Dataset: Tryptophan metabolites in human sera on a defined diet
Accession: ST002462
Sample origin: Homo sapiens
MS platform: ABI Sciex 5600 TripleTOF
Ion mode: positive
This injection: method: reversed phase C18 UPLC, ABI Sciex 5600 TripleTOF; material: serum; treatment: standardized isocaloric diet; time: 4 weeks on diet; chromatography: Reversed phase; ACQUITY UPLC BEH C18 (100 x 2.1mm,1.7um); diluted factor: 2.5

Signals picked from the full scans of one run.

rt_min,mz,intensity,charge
9.55,104.017,1.9e2,-
9.55,218.134,1.8e2,-
9.55,109.075,1.8e2,-
9.55,140.001,1.5e2,-
9.55,226.205,1.4e2,-
9.55,301.109,1.4e2,-
9.55,104.079,1.3e2,-
9.55,186.242,1.2e2,-
9.55,113.044,1.1e2,-
9.55,172.115,1.1e2,-
9.55,184.905,8.3e1,-
9.58,232.162,5.8e2,-
9.58,369.232,2.8e2,-
9.58,270.236,1.7e2,-
9.58,73.950,1.1e2,-
9.62,303.920,1.7e2,-
9.62,165.107,1.3e2,-
9.62,219.128,1.1e2,-
9.62,133.941,1.1e2,-
9.62,81.943,1.0e2,-
9.62,131.130,1.0e2,-
9.62,102.022,9.9e1,-
9.62,158.134,9.6e1,-
9.62,107.959,7.3e1,-
9.66,355.150,6.7e2,-
9.66,155.122,5.6e2,-
9.66,313.187,3.5e2,-
9.66,137.110,1.5e2,-
9.66,371.360,1.3e2,-
9.70,207.160,5.3e2,-
9.70,111.090,4.8e2,-
9.70,97.973,3.3e2,-
9.70,139.089,3.0e2,-
9.70,223.192,2.8e2,-
9.70,155.096,2.4e2,-
9.70,140.106,1.9e2,-
9.70,310.272,1.8e2,-
9.70,349.224,1.4e2,-
9.70,230.126,1.3e2,-
9.70,242.171,1.3e2,-
9.70,131.980,1.1e2,-
9.70,167.085,1.0e2,-
9.70,218.949,8.9e1,-
9.70,161.111,8.8e1,-
9.70,191.954,8.4e1,-
9.70,200.097,6.1e1,-
9.74,265.172,2.5e2,-
9.74,138.141,1.7e2,-
9.78,269.165,3.8e2,-
9.78,149.107,2.8e2,-
9.78,227.155,2.0e2,-
9.78,217.180,1.7e2,-
9.78,125.975,1.7e2,-
9.78,161.028,1.5e2,-
9.78,239.155,1.4e2,-
9.78,141.105,1.2e2,-
9.78,225.137,9.9e1,-
9.78,113.116,9.4e1,-
9.78,154.101,6.8e1,-
9.78,164.159,5.1e1,-
9.81,285.201,4.5e2,-
9.81,355.217,3.5e2,-
9.81,213.133,3.3e2,-
9.81,55.937,2.6e2,-
9.81,191.126,2.3e2,-
9.81,84.003,2.1e2,-
9.81,237.137,1.3e2,-
9.85,126.974,6.4e2,-
9.85,159.980,5.5e2,-
9.85,389.297,4.3e2,-
9.85,237.173,4.1e2,-
9.85,220.136,3.8e2,-
9.85,130.099,3.5e2,-
9.85,97.962,3.2e2,-
9.85,357.262,2.2e2,-
9.85,103.964,2.1e2,-
9.85,305.195,2.0e2,-
9.85,180.125,1.8e2,-
9.85,249.176,1.5e2,-
9.85,197.106,1.3e2,-
9.85,175.993,1.3e2,-
9.89,139.125,5.4e2,-
9.89,239.190,1.7e2,-
9.89,70.996,1.3e2,-
9.89,241.132,9.2e1,-
9.89,59.053,6.6e1,-
9.89,83.946,5.5e1,-
9.97,226.205,4.2e2,-
9.97,137.074,1.0e2,-
9.97,53.847,1.0e2,-
10.01,153.106,6.3e2,-
10.01,190.953,4.7e2,-
10.01,135.093,4.5e2,-
10.01,97.110,4.5e2,-
10.01,331.247,4.2e2,-
10.01,267.188,4.1e2,-
10.01,250.205,2.8e2,-
10.01,121.112,2.5e2,-
10.01,279.191,2.4e2,-
10.01,107.094,2.1e2,-
